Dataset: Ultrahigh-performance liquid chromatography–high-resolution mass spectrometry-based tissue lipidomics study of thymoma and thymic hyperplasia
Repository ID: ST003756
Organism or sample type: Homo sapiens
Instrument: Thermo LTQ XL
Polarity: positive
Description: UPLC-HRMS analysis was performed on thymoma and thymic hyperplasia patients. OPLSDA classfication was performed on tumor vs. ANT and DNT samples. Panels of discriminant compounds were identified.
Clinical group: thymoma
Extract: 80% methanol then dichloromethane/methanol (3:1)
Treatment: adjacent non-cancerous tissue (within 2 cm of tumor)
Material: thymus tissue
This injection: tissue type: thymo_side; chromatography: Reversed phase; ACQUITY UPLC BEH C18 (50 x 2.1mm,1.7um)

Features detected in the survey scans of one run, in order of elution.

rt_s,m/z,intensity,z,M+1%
225,115.122,4.7e4,-,-
225,116.143,3.3e4,-,-
225,196.809,5.0e3,-,-
225,556.527,3.5e3,-,-
227,141.138,7.3e3,-,-
229,195.122,2.4e4,-,-
229,151.061,7.1e3,-,-
229,906.607,5.1e3,-,-
229,921.951,4.4e3,-,-
231,123.055,4.5e4,-,-
233,921.282,4.0e3,3,118
234,121.122,5.9e4,-,-
234,137.045,2.1e4,-,-
234,906.941,5.9e3,-,-
234,907.609,3.7e3,-,-
234,922.285,3.2e3,-,-
235,143.154,1.2e4,-,-
235,784.580,3.3e3,1,61
237,116.143,3.7e4,-,-
237,892.601,5.5e3,3,92
238,109.075,8.0e3,-,-
238,268.299,3.3e3,-,-
240,198.704,3.8e3,-,-
241,670.465,4.4e4,1,31
241,792.571,6.3e3,1,41
241,726.526,3.5e3,1,45
241,668.542,3.5e3,-,-
242,530.345,1.8e4,-,-
242,891.931,5.8e3,3,110
242,907.276,4.8e3,-,-
244,776.576,1.5e4,1,42
244,877.255,5.6e3,3,123
244,198.700,3.8e3,-,-
245,358.367,2.8e4,-,-
246,776.228,9.8e3,1,52
246,863.251,6.0e3,3,78
246,804.260,4.6e3,1,69
246,402.392,3.6e3,-,-
247,862.580,5.6e3,1,83
247,196.810,5.4e3,-,-
248,198.706,3.7e3,-,-
249,774.561,3.1e4,1,41
249,556.527,1.5e4,1,30
250,862.916,7.9e3,-,-
250,802.519,4.1e3,1,46
251,447.381,4.1e4,-,-
251,469.362,9.2e3,1,22
251,893.754,7.3e3,1,64
251,196.813,5.5e3,-,-
251,915.737,4.9e3,1,54
251,834.234,4.7e3,-,-
251,464.407,4.4e3,1,36
253,847.906,4.9e3,1,78
255,816.571,1.2e4,1,52
256,123.091,5.5e3,-,-
256,151.061,5.1e3,-,-
257,504.439,2.3e4,1,19
257,196.815,6.2e3,-,-
257,453.331,3.7e3,1,44
258,848.241,8.0e3,3,81
259,784.580,5.4e3,1,56
259,476.424,3.1e3,-,-
260,833.231,5.5e3,3,140
262,113.107,5.1e4,-,-
262,195.122,2.2e4,-,-
262,133.104,4.4e3,-,-
262,119.089,4.1e3,-,-
262,492.402,3.2e3,-,-
262,812.889,3.0e3,-,-
263,818.556,4.3e3,3,180
266,818.588,3.8e4,1,38
266,783.537,7.2e3,-,-
266,528.532,4.6e3,-,-
266,819.225,4.4e3,-,-
266,198.701,4.2e3,-,-
266,457.434,3.3e3,-,-
267,196.818,6.4e3,-,-
267,803.879,3.6e3,3,120
268,512.524,5.7e3,1,28
268,824.576,5.4e3,1,48
268,359.370,4.5e3,-,-
268,712.568,3.6e3,-,-
269,783.201,4.1e3,1,67
269,130.122,3.5e3,-,-
269,769.529,3.4e3,-,-
270,769.195,7.8e3,-,-
271,804.549,4.1e3,-,-
271,580.456,3.9e3,-,-
273,538.517,2.5e4,1,27
273,783.871,5.2e3,-,-
274,437.343,2.0e4,1,13
274,768.526,7.9e3,3,113
275,753.851,1.2e4,3,124
275,775.198,4.2e3,-,-
275,852.652,3.4e3,1,55
276,111.091,3.8e4,-,-
276,196.815,6.3e3,-,-
276,465.140,5.2e3,1,45
277,876.654,4.9e3,-,-
277,494.565,3.1e3,-,-
278,742.535,3.4e3,-,-
278,388.340,3.2e3,-,-
280,739.176,1.6e4,3,130
280,903.672,3.5e3,1,83
280,129.101,3.3e3,-,-
280,158.081,3.1e3,-,-
281,877.656,3.5e3,-,-
283,758.530,1.3e4,1,40
284,1100.249,3.7e3,-,-
284,698.495,3.7e3,1,44
284,544.433,3.4e3,-,-
285,902.667,5.3e3,-,-
286,161.071,3.4e3,-,-
287,144.065,4.2e3,-,-
288,724.501,2.1e4,3,107
288,1077.733,4.9e3,2,138
289,516.424,6.1e4,1,19
289,709.825,2.0e4,-,-
290,826.592,6.4e3,-,-
290,726.528,4.6e3,1,49
290,804.610,3.0e3,-,-
292,710.493,1.6e4,-,-
292,780.550,9.5e3,1,48
292,1055.720,8.5e3,-,-
293,554.474,4.4e3,1,40
294,710.160,2.8e4,-,-
295,1056.222,1.1e4,1,29
295,710.828,7.1e3,-,-
295,774.561,5.9e3,1,52
295,808.626,3.2e3,-,-
296,116.143,4.1e4,-,-
296,686.180,2.6e4,1,51
296,695.150,2.0e4,1,34
296,1056.723,6.8e3,-,-
296,866.667,6.3e3,1,51
296,548.516,5.4e3,1,44
296,838.637,4.0e3,-,-
296,198.703,4.0e3,-,-
297,1033.707,1.8e4,2,113
297,695.818,1.6e4,-,-
297,464.371,5.5e3,-,-
297,834.641,5.1e3,1,57
297,272.221,3.3e3,-,-
298,122.096,8.6e3,-,-
301,695.484,2.3e4,-,-
301,686.553,5.6e3,1,43
301,562.564,4.0e3,-,-
302,130.158,2.8e4,-,-
302,198.704,4.2e3,-,-
303,678.503,7.7e3,1,38
303,758.529,6.2e3,1,62
304,850.674,6.8e3,-,-
304,714.210,6.4e3,1,64
304,658.622,4.2e3,1,53
304,574.531,3.7e3,1,50
304,824.658,3.3e3,-,-
305,1011.695,3.0e4,2,111
305,680.475,1.9e4,3,96
305,584.559,5.6e3,1,55
305,906.255,4.4e3,-,-
305,680.579,3.5e3,1,55
306,666.134,9.9e3,3,76
306,652.548,9.2e3,1,45
306,830.566,9.0e3,1,45
306,223.148,6.8e3,-,-
307,776.576,6.6e3,1,52
307,681.477,4.3e3,-,-
307,218.138,3.4e3,-,-
307,556.433,3.0e3,-,-
309,665.799,9.4e3,-,-
309,626.212,5.7e3,1,50
309,526.516,3.9e3,-,-
311,196.814,5.4e3,-,-
311,416.371,4.4e3,-,-
311,851.677,3.3e3,-,-
312,989.683,3.8e4,2,117
312,678.564,1.0e4,1,38
312,704.519,4.7e3,1,40
312,794.610,4.4e3,-,-
313,754.534,5.1e3,-,-
313,666.801,3.3e3,-,-
314,822.642,1.2e4,1,52
314,849.661,1.2e4,1,25
314,651.457,6.4e3,-,-
314,558.450,4.1e3,-,-
315,820.626,8.2e3,1,61
316,103.130,2.4e4,-,-
316,651.792,3.1e3,3,67
317,848.658,2.6e4,-,-
318,967.670,6.7e4,2,95
321,103.122,2.6e4,-,-
321,651.123,4.8e3,-,-
322,726.528,4.8e4,1,47
323,698.497,2.8e4,1,39
323,850.247,4.6e3,-,-
323,851.248,4.2e3,1,46
325,945.657,6.2e4,2,107
326,1170.742,8.8e3,1,78
326,805.612,3.8e3,-,-
327,1153.718,5.5e4,1,50
